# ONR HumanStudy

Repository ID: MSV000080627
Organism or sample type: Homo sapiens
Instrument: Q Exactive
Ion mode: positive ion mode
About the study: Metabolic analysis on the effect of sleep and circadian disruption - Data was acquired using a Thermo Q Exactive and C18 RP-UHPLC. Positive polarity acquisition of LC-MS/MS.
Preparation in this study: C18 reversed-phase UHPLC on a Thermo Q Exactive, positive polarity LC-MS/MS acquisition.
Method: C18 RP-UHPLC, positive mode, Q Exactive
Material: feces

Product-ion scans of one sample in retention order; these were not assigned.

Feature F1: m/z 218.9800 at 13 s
84.9596 5
134.9989 2
162.9935 3
190.9886 17
191.9896 6
192.9865 2
200.9729 12
201.9740 4
202.9706 2
218.9833 100

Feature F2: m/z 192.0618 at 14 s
100.0242 12
105.0031 5
107.9597 3
110.0085 9
118.0348 4
128.0192 100
129.0202 17
130.0165 8
146.0297 18
147.0305 4

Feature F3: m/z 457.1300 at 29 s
97.0290 100
99.0447 52
115.0402 44
127.0393 48
149.8452 47
157.0512 44
166.0895 48
175.0626 48
270.8333 41
381.0483 50

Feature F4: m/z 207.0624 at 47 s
84.9596 88
102.9700 22
120.9821 12
143.9972 42
149.0609 11
174.9847 24
184.9693 100
185.9279 20
203.9380 58
207.0622 41

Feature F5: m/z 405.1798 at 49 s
155.0700 6
199.0642 31
217.0745 53
218.0785 6
227.0587 16
245.0691 100
246.0724 14
263.0793 11
341.1654 6
359.1746 6

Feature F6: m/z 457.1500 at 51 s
125.0972 4
143.1082 5
172.9531 5
183.1001 4
199.0670 17
217.0765 7
279.0342 15
297.0372 100
298.0440 15
315.0428 29

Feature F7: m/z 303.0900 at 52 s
123.0439 30
137.0597 100
139.0389 12
147.0442 14
151.0388 71
165.0564 11
199.0672 26
217.0743 29
245.0690 45
263.9042 32

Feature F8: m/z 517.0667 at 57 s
223.9792 4
237.9592 9
264.9830 12
265.9906 12
277.9891 4
314.9987 7
325.0054 8
343.9973 100
345.0012 22
362.0073 16

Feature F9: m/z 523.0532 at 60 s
123.0452 23
139.0407 19
151.0408 20
210.9711 10
252.9826 25
264.9830 27
303.0848 100
325.0054 23
345.0049 46
363.0193 16

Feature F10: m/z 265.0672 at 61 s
57.0704 5
81.0704 7
95.0859 7
136.0629 7
173.0614 8
220.9064 5
237.9098 5
245.0128 7
249.0743 5
265.0678 100

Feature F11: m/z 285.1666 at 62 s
52.9504 13
57.0707 14
59.9224 11
107.9297 13
114.0930 17
167.0724 18
244.9389 18
263.9042 100
267.1296 16
267.1585 31

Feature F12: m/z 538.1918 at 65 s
123.0450 4
139.0405 10
151.0387 32
163.0400 3
181.0506 3
273.8324 3
291.0892 4
303.0528 5
303.0847 100
304.0939 15

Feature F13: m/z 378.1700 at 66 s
121.0658 3
123.0454 3
137.0610 3
140.0478 3
155.0727 8
181.0857 100
182.0897 13
199.0598 13
199.0966 54
200.1020 6

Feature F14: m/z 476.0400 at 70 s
123.0445 8
139.0400 12
197.8100 6
237.9577 7
264.9834 11
265.9891 7
314.9970 11
334.0152 9
343.9973 100
344.9996 40

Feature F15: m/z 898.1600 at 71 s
139.0404 5
264.9807 5
314.9972 6
325.0046 15
338.0105 5
343.9972 100
345.0029 31
362.0140 15
386.0139 6
476.0490 14

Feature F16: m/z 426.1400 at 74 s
123.0439 52
124.0474 27
139.0390 100
140.0423 52
141.0456 33
147.0440 13
165.0545 19
166.0577 12
292.0887 15
293.0906 33

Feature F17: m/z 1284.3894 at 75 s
123.0439 25
139.0389 47
140.0439 3
147.0450 3
151.0406 3
165.0543 14
291.0544 4
291.0851 100
292.0886 13
423.1290 6

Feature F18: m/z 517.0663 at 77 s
252.9786 6
264.9785 12
265.9856 12
314.9931 8
316.0015 7
325.0003 7
343.9972 100
345.0013 29
362.0079 14
476.0402 8

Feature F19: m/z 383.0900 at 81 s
163.9836 3
223.0966 5
344.0042 5
370.2692 4
383.0919 100

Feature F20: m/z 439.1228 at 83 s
123.0454 18
135.0450 5
137.0243 8
139.0389 100
140.0432 8
151.0393 6
167.0718 9
289.0692 60
290.0783 13
307.0845 11

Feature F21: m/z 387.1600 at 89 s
55.1711 4
89.4794 4
90.6945 4
112.4802 5
119.8214 4
120.2378 5
123.0449 8
155.6226 5
162.0837 4
387.1615 100

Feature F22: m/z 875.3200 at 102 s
185.0825 6
363.2364 2
397.1456 27
398.1508 5
501.1576 100
502.1628 25
503.1707 2

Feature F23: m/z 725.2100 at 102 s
123.0441 34
139.0392 32
151.0390 51
165.0569 5
181.0502 8
185.0828 9
289.0719 7
291.0901 16
303.0853 100
304.0937 21

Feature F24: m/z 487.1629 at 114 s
85.0284 6
127.0389 9
145.0493 5
181.0855 7
209.0784 92
210.0820 10
289.1059 6
301.0717 100
302.0743 17
303.0680 5

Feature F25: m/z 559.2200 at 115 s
181.0493 11
207.0648 16
265.1400 14
281.1038 15
281.1345 73
282.1429 11
283.0863 5
283.1189 59
283.1550 100
301.0721 17

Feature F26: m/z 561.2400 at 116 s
265.1400 12
281.1395 3
282.1431 3
283.0870 4
283.1193 31
283.1552 100
284.1230 5
284.1587 16
301.0719 5
401.1274 2

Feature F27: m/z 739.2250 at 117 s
203.0342 3
205.0476 13
265.0701 3
301.0714 27
302.0784 6
303.0523 3
431.1385 9
455.1056 3
461.1412 100
462.1454 24

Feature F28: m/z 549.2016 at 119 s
175.0386 2
181.0497 9
185.0423 8
189.0522 22
190.0600 2
271.1184 2
352.1186 6
387.1410 22
388.1456 7
549.2015 100

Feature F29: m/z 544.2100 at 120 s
131.0492 21
137.0598 31
147.0440 17
151.0388 100
152.0423 10
163.0751 26
169.0494 20
179.0703 15
193.0859 13
295.0797 12

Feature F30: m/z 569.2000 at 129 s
167.0726 2
175.0363 13
176.0427 2
181.0493 7
189.0910 11
201.0944 3
219.0718 4
219.1013 100
220.1044 9
569.1985 22
